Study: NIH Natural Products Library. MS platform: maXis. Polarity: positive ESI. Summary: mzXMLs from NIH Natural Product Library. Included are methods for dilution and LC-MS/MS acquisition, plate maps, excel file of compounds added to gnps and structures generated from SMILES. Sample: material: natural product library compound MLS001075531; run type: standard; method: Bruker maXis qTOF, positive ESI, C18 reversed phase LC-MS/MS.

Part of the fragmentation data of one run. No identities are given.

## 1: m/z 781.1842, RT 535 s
ms2 = {122.0945: 100, 134.9999: 21, 136.0194: 21, 158.9740: 26, 198.9504: 20, 225.0458: 20, 265.9753: 39, 285.0118: 23, 294.0540: 19, 375.1932: 19, 446.2856: 19, 475.7648: 23, 693.8905: 20, 696.5144: 20, 777.5782: 27, 779.5161: 21, 779.5630: 28, 781.1879: 82}

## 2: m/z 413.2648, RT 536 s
ms2 = {123.0855: 9, 140.0295: 55, 191.0161: 28, 212.0130: 30, 277.0244: 28, 283.2571: 100, 297.2744: 37, 311.2964: 50, 327.1950: 33, 345.1995: 36, 371.1690: 58, 371.2444: 43, 387.0713: 35, 392.2574: 18, 396.2528: 26}

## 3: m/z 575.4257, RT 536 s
ms2 = {132.9908: 8, 213.0052: 8, 214.9326: 7, 226.9667: 7, 238.9561: 9, 350.8283: 7, 375.2047: 8, 386.1202: 7, 396.1893: 7, 463.3072: 15, 464.2974: 22, 465.2953: 7, 509.2003: 8, 542.3191: 7, 573.3955: 12, 573.4310: 14, 573.5229: 16, 575.4296: 100}

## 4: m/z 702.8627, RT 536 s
ms2 = {158.9668: 57, 189.9393: 18, 203.1383: 17, 207.0948: 20, 213.9562: 19, 226.9517: 100, 241.9963: 17, 252.8815: 20, 265.9687: 17, 276.1637: 17, 301.2165: 17, 317.0962: 16, 317.9368: 20, 365.2631: 16, 401.2782: 19, 465.1536: 17, 590.4093: 17, 670.8640: 20}

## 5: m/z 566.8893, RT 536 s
ms2 = {98.1260: 42, 129.9919: 33, 131.0994: 28, 151.1466: 28, 158.9652: 84, 181.0486: 32, 195.1980: 29, 213.9329: 28, 226.9514: 100, 240.1884: 31, 254.2761: 25, 280.1470: 28, 282.2861: 27, 310.3065: 41, 485.3723: 36, 563.3878: 63, 564.3729: 74, 565.3782: 45}

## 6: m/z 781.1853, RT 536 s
ms2 = {107.9647: 38, 122.0966: 49, 123.1076: 29, 129.9897: 31, 135.0045: 31, 158.9647: 32, 207.0318: 30, 225.0607: 29, 226.9493: 45, 250.1165: 29, 283.2604: 42, 311.2928: 31, 371.1652: 44, 610.9302: 34, 617.7330: 30, 779.5273: 61, 779.5717: 38, 781.1869: 100}

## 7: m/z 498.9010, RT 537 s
ms2 = {128.1423: 51, 158.9633: 69, 159.9656: 41, 184.8850: 62, 226.9518: 100, 230.9269: 67, 254.1206: 46, 262.7723: 44, 268.0804: 41, 330.1682: 57, 331.1562: 68, 375.2972: 46, 381.7290: 42, 393.2197: 41, 414.3225: 41, 441.8109: 49, 495.8467: 53, 496.7379: 51}

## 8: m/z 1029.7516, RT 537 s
ms2 = {163.0693: 19, 280.9971: 20, 287.0930: 18, 294.9408: 22, 333.1039: 27, 351.1057: 47, 501.3229: 23, 583.4754: 19, 633.0580: 18, 745.4958: 20, 805.5096: 27, 857.6115: 46, 914.6794: 21, 917.6215: 18, 968.7353: 18, 969.7301: 19, 1026.7371: 20, 1029.7534: 100}

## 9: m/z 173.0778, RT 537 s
ms2 = {115.0573: 43, 116.0650: 42, 145.0729: 50, 155.0623: 60, 156.0652: 49, 158.0907: 27, 159.0004: 10, 159.0899: 100, 160.0991: 76, 170.0973: 62, 171.1086: 26}

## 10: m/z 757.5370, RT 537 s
ms2 = {199.0000: 13, 216.9206: 13, 226.9512: 43, 243.9427: 18, 305.2264: 13, 329.1419: 15, 332.1603: 14, 336.0931: 13, 365.2745: 13, 583.4129: 12, 644.4232: 18, 697.3524: 19, 698.3578: 16, 712.3843: 17, 713.3698: 16, 713.4008: 31, 714.4022: 13, 757.5410: 100}

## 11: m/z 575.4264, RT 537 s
ms2 = {175.9538: 11, 240.0374: 10, 261.1939: 9, 263.9255: 9, 282.2766: 9, 295.1950: 10, 304.1114: 11, 319.2158: 9, 333.1553: 17, 351.1840: 34, 371.1653: 31, 403.2046: 9, 418.1763: 13, 463.3042: 36, 464.3137: 24, 465.3158: 19, 573.4340: 16, 575.4294: 100}

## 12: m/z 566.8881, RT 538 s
ms2 = {109.0636: 38, 158.9632: 100, 178.0059: 35, 211.2024: 39, 211.8508: 40, 226.9474: 69, 234.9824: 39, 283.2816: 36, 292.9696: 37, 327.1878: 32, 359.8515: 32, 503.3250: 33, 563.3639: 44, 563.4045: 64, 564.3767: 62, 564.4884: 33, 564.8622: 43, 565.3428: 41}

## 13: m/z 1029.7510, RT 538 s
ms2 = {152.0484: 16, 158.9654: 25, 197.9747: 16, 226.9521: 53, 277.1039: 21, 305.0995: 20, 323.1064: 16, 351.1043: 18, 805.4968: 20, 857.5869: 20, 858.6036: 16, 917.6475: 18, 969.7385: 27, 970.7335: 22, 971.8107: 23, 1026.7882: 34, 1027.6406: 16, 1029.7600: 100}

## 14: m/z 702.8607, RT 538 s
ms2 = {150.1255: 13, 150.9778: 11, 153.1228: 14, 158.9647: 57, 161.0197: 11, 180.9737: 13, 200.9543: 10, 217.0681: 13, 226.9500: 100, 231.1357: 14, 271.1559: 11, 362.9219: 17, 445.9199: 11, 448.2977: 11, 545.3971: 11, 603.4024: 12, 606.4767: 13, 672.4478: 12}

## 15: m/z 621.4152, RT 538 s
ms2 = {111.0367: 15, 158.9656: 12, 197.9775: 13, 226.9435: 35, 269.1244: 13, 309.3295: 19, 326.8387: 14, 340.3505: 13, 405.1974: 12, 411.1607: 14, 479.0526: 12, 519.4512: 18, 537.8977: 13, 618.4575: 12, 619.3113: 20, 619.3998: 12, 619.4609: 14, 621.4190: 100}

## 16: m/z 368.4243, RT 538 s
ms2 = {163.0338: 20, 175.1074: 22, 183.9661: 15, 206.0851: 7, 214.1223: 11, 268.2696: 19, 271.0215: 8, 271.1493: 19, 271.8577: 18, 279.1519: 17, 283.2605: 16, 304.1114: 15, 310.3665: 9, 312.9139: 6, 313.1357: 20, 324.3265: 17, 324.3365: 23, 368.4262: 100}

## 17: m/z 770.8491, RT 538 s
ms2 = {108.0819: 29, 117.0901: 21, 158.9630: 35, 176.9771: 20, 192.9494: 23, 204.1439: 21, 217.1003: 21, 226.8828: 23, 226.9541: 100, 311.0998: 21, 311.3070: 21, 313.9781: 23, 430.9301: 23, 643.1134: 21, 671.4005: 23, 701.6136: 20, 708.3780: 20, 768.5195: 24}

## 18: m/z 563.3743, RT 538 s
ms2 = {123.9416: 9, 126.0645: 9, 158.9668: 9, 190.9474: 10, 216.9185: 9, 226.9509: 30, 228.1407: 8, 233.0946: 8, 249.1041: 8, 281.2902: 11, 282.2914: 10, 560.3069: 8, 560.4662: 8, 560.5215: 23, 561.3746: 19, 561.3939: 10, 561.5345: 12, 563.3706: 100}

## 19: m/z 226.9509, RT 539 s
ms2 = {104.9990: 52, 126.9711: 48, 129.0089: 40, 129.0677: 49, 138.0346: 49, 144.0811: 58, 155.0771: 48, 168.0657: 43, 169.0815: 52, 182.0828: 44, 184.1001: 59, 195.1006: 38, 197.1001: 79, 208.1100: 46, 209.1219: 46, 210.1072: 38, 210.1237: 100, 211.1313: 59}

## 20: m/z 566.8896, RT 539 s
ms2 = {122.8603: 23, 132.9587: 26, 158.9629: 74, 181.0446: 23, 199.0598: 27, 226.9520: 100, 228.1015: 23, 228.9620: 25, 250.8883: 23, 283.2503: 23, 283.2871: 23, 367.2132: 25, 392.4070: 26, 485.3590: 23, 521.7897: 27, 527.4379: 27, 563.3818: 46, 564.3831: 90}

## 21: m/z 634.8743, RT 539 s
ms2 = {129.9851: 18, 158.9646: 61, 184.8850: 15, 185.8795: 17, 187.0917: 14, 191.0848: 17, 226.9494: 100, 227.9512: 14, 253.9937: 14, 283.2598: 32, 292.9661: 14, 310.3067: 26, 311.2903: 33, 376.2656: 15, 385.2172: 17, 563.3869: 18, 631.4099: 16, 632.4312: 15}

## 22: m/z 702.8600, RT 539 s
ms2 = {141.0960: 18, 152.0484: 16, 158.9664: 58, 169.0968: 18, 175.9352: 19, 206.9860: 18, 226.9514: 100, 282.9724: 19, 294.9327: 17, 310.3138: 18, 363.1511: 18, 366.8929: 18, 377.2159: 20, 430.9236: 22, 493.2573: 18, 505.3003: 17, 685.4435: 19, 700.9386: 23}

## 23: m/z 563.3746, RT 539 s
ms2 = {113.0168: 22, 142.0551: 19, 158.7997: 20, 158.9637: 84, 160.9640: 19, 174.1268: 19, 226.9498: 32, 227.9572: 19, 281.2920: 38, 285.1192: 19, 371.1521: 23, 385.1782: 22, 518.3447: 20, 560.2874: 24, 561.3575: 25, 561.3948: 69, 561.5218: 19, 563.3777: 100}

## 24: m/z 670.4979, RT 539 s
ms2 = {127.0294: 19, 129.9876: 20, 158.9645: 38, 226.9457: 46, 243.9352: 22, 265.9565: 20, 283.2651: 90, 284.2634: 53, 311.2014: 22, 311.2923: 98, 312.3011: 32, 446.2560: 30, 446.2980: 20, 556.0132: 22, 559.3867: 28, 668.6055: 27, 668.9114: 21, 670.4946: 100}

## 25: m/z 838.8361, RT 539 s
ms2 = {158.9629: 19, 159.9706: 11, 175.0335: 11, 175.1219: 15, 216.9213: 16, 221.1335: 14, 226.9528: 100, 228.9548: 12, 289.1664: 12, 296.9380: 11, 297.1678: 12, 362.9289: 25, 412.1458: 11, 430.9061: 28, 447.9045: 13, 485.3546: 14, 566.8982: 11, 722.1639: 14}

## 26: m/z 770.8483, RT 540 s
ms2 = {158.9636: 39, 197.9718: 13, 212.1115: 16, 226.9505: 100, 227.9505: 24, 286.9740: 11, 295.0923: 11, 357.1567: 13, 362.9289: 32, 393.2354: 12, 402.3056: 12, 418.9294: 12, 444.3911: 11, 536.5826: 11, 566.9025: 17, 594.8474: 12, 606.8439: 12, 728.8437: 11}

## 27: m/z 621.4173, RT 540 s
ms2 = {129.9874: 9, 175.0283: 9, 199.0964: 12, 216.9285: 10, 226.9500: 19, 232.9851: 9, 281.0004: 9, 282.2797: 11, 331.1779: 9, 372.1613: 9, 401.9384: 10, 409.1329: 9, 445.2978: 11, 603.9155: 10, 618.5741: 10, 619.4142: 11, 619.4272: 13, 621.4158: 100}

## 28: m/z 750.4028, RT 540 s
ms2 = {158.9636: 8, 226.9510: 8, 315.0609: 13, 333.0736: 7, 388.2096: 9, 441.2942: 6, 632.4413: 7, 656.3257: 7, 693.3458: 35, 694.3610: 11, 695.3406: 15, 695.4472: 7, 696.3538: 8, 709.3794: 100, 710.3821: 59, 711.3822: 59, 712.3796: 24, 713.3945: 6}

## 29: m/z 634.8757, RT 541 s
ms2 = {107.9108: 14, 158.9631: 53, 172.0469: 14, 182.9709: 13, 226.9508: 100, 227.9512: 19, 228.9617: 11, 242.9288: 11, 283.2653: 27, 299.1298: 14, 310.3057: 12, 311.2858: 19, 320.1333: 11, 379.9340: 12, 404.4277: 13, 510.3410: 19, 563.3956: 13, 632.6916: 12}

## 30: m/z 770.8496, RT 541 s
ms2 = {108.0782: 17, 158.9655: 20, 161.0951: 13, 226.9512: 100, 264.1643: 10, 362.9249: 11, 366.9038: 9, 395.3690: 10, 410.2362: 10, 426.1129: 12, 449.1106: 9, 498.9132: 10, 566.1086: 10, 637.5419: 10, 725.3221: 10, 726.5233: 10, 767.5638: 11, 767.7145: 9}

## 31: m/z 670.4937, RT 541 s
ms2 = {129.9880: 30, 158.9637: 39, 176.1199: 18, 181.9439: 18, 226.9512: 51, 283.2645: 76, 284.2649: 27, 311.2968: 100, 335.1251: 20, 446.2473: 28, 506.3247: 20, 558.3777: 25, 603.4795: 18, 667.4083: 18, 668.4589: 27, 668.5792: 20, 668.6148: 25, 670.5003: 74}

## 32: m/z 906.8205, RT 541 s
ms2 = {158.9625: 31, 226.9503: 100, 227.9616: 14, 229.0822: 14, 235.0277: 14, 243.9454: 16, 282.0721: 17, 294.9461: 15, 296.8725: 12, 320.9351: 13, 355.0816: 14, 362.9229: 19, 430.9156: 26, 432.9260: 13, 434.8799: 15, 464.8997: 12, 525.8478: 16, 783.5880: 13}

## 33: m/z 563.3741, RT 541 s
ms2 = {158.9657: 58, 226.9527: 31, 267.2692: 17, 305.1564: 16, 310.2993: 19, 310.3239: 17, 334.2488: 17, 345.4208: 20, 358.1575: 18, 407.9698: 18, 527.8162: 16, 542.9214: 16, 559.1190: 15, 560.5197: 20, 561.3919: 15, 561.4147: 21, 561.8613: 16, 563.3759: 100}

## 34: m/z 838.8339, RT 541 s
ms2 = {158.9637: 30, 175.9907: 17, 221.9746: 14, 226.9495: 100, 227.9579: 19, 228.9497: 17, 242.9164: 17, 294.9391: 23, 311.2993: 14, 362.9282: 40, 369.1987: 16, 388.8543: 13, 430.9283: 47, 561.2670: 13, 720.7410: 19, 728.5258: 15, 758.4540: 18, 835.5335: 14}

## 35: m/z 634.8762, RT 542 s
ms2 = {107.9687: 12, 158.9631: 45, 200.9145: 13, 226.9517: 100, 249.1100: 13, 265.1163: 13, 280.1433: 12, 283.2627: 13, 309.2835: 13, 430.9170: 13, 553.4343: 12, 575.8699: 13, 592.3688: 12, 605.3488: 16, 632.3864: 12, 632.4332: 19, 632.7368: 13, 632.9120: 14}

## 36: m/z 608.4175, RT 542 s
ms2 = {107.9749: 16, 109.1008: 16, 184.8929: 16, 197.9688: 17, 200.9568: 16, 224.2042: 17, 226.9551: 34, 255.2384: 17, 265.9583: 20, 282.2834: 16, 306.8103: 16, 310.3064: 17, 326.3094: 18, 328.8166: 17, 449.2479: 16, 570.3523: 18, 606.8956: 21, 608.4187: 100}

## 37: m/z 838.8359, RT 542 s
ms2 = {145.9577: 16, 158.9634: 27, 173.0823: 10, 177.1383: 10, 226.9520: 100, 252.8844: 8, 294.9382: 14, 304.2358: 10, 305.0766: 9, 362.9270: 29, 410.8453: 9, 430.8509: 9, 430.9116: 9, 439.1406: 9, 465.2003: 10, 541.7999: 9, 542.8288: 9, 565.1451: 9}

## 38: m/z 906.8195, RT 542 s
ms2 = {122.0959: 16, 158.9595: 20, 202.9878: 14, 213.8831: 15, 216.9179: 14, 226.9504: 100, 259.9212: 16, 294.9404: 14, 303.0220: 15, 304.0172: 19, 359.0245: 18, 362.9266: 31, 430.9107: 45, 434.9049: 14, 634.8980: 16, 845.5510: 17, 882.9137: 16, 903.6023: 21}

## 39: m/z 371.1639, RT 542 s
ms2 = {103.9552: 42, 123.0346: 49, 251.1087: 39, 255.2384: 32, 282.2761: 52, 283.2589: 43, 312.1639: 44, 324.3269: 40, 325.1348: 32, 325.3466: 43, 327.3313: 28, 368.2509: 27, 368.4268: 100, 369.4268: 60}

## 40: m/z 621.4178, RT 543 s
ms2 = {129.9827: 23, 147.0924: 12, 149.1004: 13, 158.9711: 16, 182.0997: 12, 216.9259: 11, 226.9514: 23, 291.1868: 13, 309.3255: 15, 329.2354: 11, 364.2363: 13, 369.2561: 11, 509.6849: 12, 521.8392: 14, 527.4054: 12, 577.3754: 11, 619.3865: 12, 621.4243: 100}

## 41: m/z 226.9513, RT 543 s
ms2 = {98.9439: 20, 140.1237: 30, 157.0913: 27, 170.0870: 24, 175.0941: 34, 183.0951: 21, 184.1059: 31, 185.1093: 22, 195.0838: 23, 195.1091: 26, 196.1139: 24, 197.1102: 18, 209.1147: 20, 209.7787: 35, 210.1190: 24, 211.1097: 53, 212.1368: 100, 225.1383: 20}

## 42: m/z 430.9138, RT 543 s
ms2 = {148.1154: 13, 158.9624: 32, 159.9707: 11, 160.9716: 10, 162.0492: 8, 215.1281: 13, 222.0461: 11, 226.9547: 22, 301.1440: 9, 311.1875: 11, 311.2950: 100, 312.2996: 27, 314.1825: 5, 342.2143: 11, 416.2614: 10, 426.0272: 7, 429.2664: 8, 429.3183: 11}

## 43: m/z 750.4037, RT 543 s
ms2 = {158.9644: 7, 226.9481: 8, 311.1348: 7, 513.3181: 8, 523.2321: 8, 653.2944: 13, 653.3327: 10, 685.4072: 8, 693.3430: 26, 694.3547: 13, 695.3376: 25, 696.3459: 7, 709.3763: 100, 710.3794: 54, 711.3821: 37, 712.3879: 20, 713.3932: 13, 714.3795: 7}

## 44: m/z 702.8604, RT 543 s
ms2 = {99.9045: 11, 116.0650: 10, 127.9891: 10, 158.9636: 39, 176.8976: 9, 177.0564: 11, 226.9513: 100, 227.9723: 10, 227.9933: 9, 228.9530: 10, 231.8745: 10, 243.9384: 9, 295.9614: 9, 298.9031: 11, 362.9156: 10, 420.8790: 9, 597.9048: 10, 700.8018: 10}

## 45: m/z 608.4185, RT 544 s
ms2 = {129.9874: 18, 193.0184: 18, 197.9774: 21, 225.0338: 18, 229.1519: 18, 264.9352: 19, 265.9747: 20, 284.2729: 39, 301.1405: 18, 310.3046: 21, 311.2858: 18, 327.3065: 18, 402.8329: 20, 472.3499: 21, 573.3420: 20, 577.4000: 20, 606.4073: 33, 608.4147: 100}

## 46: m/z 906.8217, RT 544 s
ms2 = {158.9642: 39, 226.9527: 100, 243.1184: 9, 261.1906: 12, 269.8039: 10, 287.2337: 11, 294.9438: 14, 311.2963: 10, 362.9274: 14, 372.9335: 10, 430.9157: 22, 431.9242: 16, 490.8600: 10, 498.9135: 10, 520.4313: 10, 635.9056: 12, 664.8820: 10, 726.9000: 11}

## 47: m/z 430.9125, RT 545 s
ms2 = {103.1311: 12, 111.0723: 12, 135.1179: 12, 158.9628: 40, 182.9012: 9, 201.1123: 15, 226.9517: 9, 309.2874: 16, 309.3294: 14, 311.2935: 100, 312.2979: 14, 343.1428: 8, 384.2531: 12, 385.1743: 8, 386.2141: 10, 428.2897: 7, 429.2827: 10, 429.3191: 17}

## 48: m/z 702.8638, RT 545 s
ms2 = {122.0982: 12, 140.1402: 11, 142.0291: 11, 158.9641: 45, 158.9862: 11, 176.0224: 10, 198.0054: 11, 226.9515: 100, 227.0807: 10, 227.9543: 19, 275.8661: 14, 283.2638: 10, 352.8892: 10, 362.9259: 27, 370.1330: 10, 420.8790: 11, 674.1415: 11, 699.5589: 10}

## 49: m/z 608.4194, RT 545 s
ms2 = {128.9592: 20, 129.9829: 22, 131.0698: 28, 158.9628: 22, 200.9514: 32, 226.9535: 22, 239.0946: 20, 270.9657: 20, 283.2787: 21, 286.0038: 27, 333.2094: 22, 371.2443: 21, 490.3487: 19, 576.8779: 19, 599.9409: 21, 605.4097: 21, 605.4268: 24, 608.4263: 100}

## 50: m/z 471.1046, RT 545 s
ms2 = {116.0496: 30, 125.0141: 26, 129.9866: 70, 142.9319: 33, 171.0045: 38, 172.1150: 100, 185.8850: 29, 186.8333: 28, 197.9662: 28, 268.0316: 38, 286.0408: 26, 323.2538: 30, 329.1925: 37, 343.1575: 28, 403.2844: 27, 411.3139: 29, 469.4001: 31, 469.4432: 31}

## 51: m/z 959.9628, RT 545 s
ms2 = {145.9675: 55, 216.9245: 96, 225.0726: 43, 226.9520: 96, 227.0657: 54, 242.9261: 71, 252.8816: 46, 265.9729: 47, 284.9143: 44, 352.8854: 44, 362.9315: 100, 397.2160: 45, 418.8928: 49, 447.1605: 49, 448.9130: 43, 469.9296: 47, 556.8647: 44, 655.2330: 46}

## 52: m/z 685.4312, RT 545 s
ms2 = {129.9851: 19, 158.1182: 19, 173.1533: 18, 265.9664: 21, 296.1018: 18, 299.9122: 23, 341.0150: 28, 357.1439: 18, 362.9123: 19, 379.9152: 18, 473.2977: 18, 485.3547: 19, 597.3550: 17, 648.6368: 19, 682.6432: 18, 682.9240: 21, 683.4142: 29, 685.4371: 100}

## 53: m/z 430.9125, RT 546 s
ms2 = {109.0988: 18, 158.9630: 100, 160.9109: 12, 185.1557: 44, 203.9418: 30, 219.9748: 29, 226.9425: 62, 232.1958: 26, 287.1526: 10, 299.8087: 32, 311.2957: 98, 312.2956: 52, 366.1155: 41, 429.3152: 43}

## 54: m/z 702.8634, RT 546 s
ms2 = {103.1391: 7, 158.9636: 60, 197.9717: 8, 214.9821: 7, 226.0051: 7, 226.9518: 100, 227.9496: 13, 232.9000: 8, 251.2320: 10, 332.2508: 8, 362.9178: 13, 371.1674: 7, 388.9293: 7, 430.9091: 8, 513.4487: 7, 589.4036: 8, 669.4777: 9, 700.9543: 8}

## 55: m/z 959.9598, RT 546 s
ms2 = {216.9246: 71, 226.9496: 100, 242.9249: 25, 243.9476: 25, 294.9418: 25, 295.1093: 26, 352.8976: 34, 362.9576: 25, 378.8683: 26, 420.9074: 26, 430.9207: 33, 480.0416: 31, 498.9093: 28, 502.9050: 30, 556.8860: 26, 620.4911: 25, 697.1129: 26, 882.6720: 26}

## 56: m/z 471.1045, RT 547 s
ms2 = {116.0543: 27, 118.0482: 27, 172.1118: 100, 174.0080: 28, 200.0664: 22, 200.1311: 29, 218.0690: 38, 226.9546: 50, 243.9445: 29, 271.0868: 20, 281.1405: 28, 284.0145: 25, 286.0407: 26, 289.9046: 22, 313.1425: 27, 329.1779: 22, 407.1545: 32, 469.3971: 25}

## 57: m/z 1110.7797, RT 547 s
ms2 = {134.1109: 24, 158.9660: 36, 172.8940: 22, 200.9492: 25, 226.9529: 100, 227.9512: 31, 242.9322: 19, 305.1602: 22, 353.8094: 26, 359.1002: 19, 362.9265: 54, 430.9125: 75, 498.9002: 47, 515.3762: 19, 566.8597: 20, 566.8944: 33, 634.8827: 42, 635.8953: 22}

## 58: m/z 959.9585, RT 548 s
ms2 = {158.9612: 36, 167.8593: 40, 226.9480: 100, 227.9572: 30, 237.9388: 31, 271.9757: 32, 294.9429: 38, 332.9333: 33, 344.9221: 40, 351.9998: 29, 386.3744: 34, 506.8943: 29, 514.9155: 36, 566.9356: 39, 582.3748: 32, 677.3594: 36, 685.3029: 36, 789.1312: 35}

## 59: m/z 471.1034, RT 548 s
ms2 = {116.0494: 100, 120.0920: 37, 123.1053: 36, 128.1490: 47, 130.0078: 40, 132.9839: 44, 164.0085: 34, 172.1144: 89, 176.0805: 38, 184.8931: 40, 220.8702: 34, 268.0511: 37, 296.0469: 35, 309.9317: 33, 311.2822: 37, 317.1635: 34, 444.5295: 33, 469.3957: 88}

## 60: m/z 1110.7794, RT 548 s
ms2 = {150.9826: 18, 191.9993: 14, 226.9496: 100, 237.2056: 16, 243.9352: 16, 267.1069: 16, 294.9378: 22, 301.2130: 20, 362.9308: 43, 366.8948: 14, 430.9125: 28, 447.9014: 14, 489.8683: 13, 498.8923: 20, 503.2444: 14, 840.8589: 16, 946.6726: 16, 1016.9454: 16}
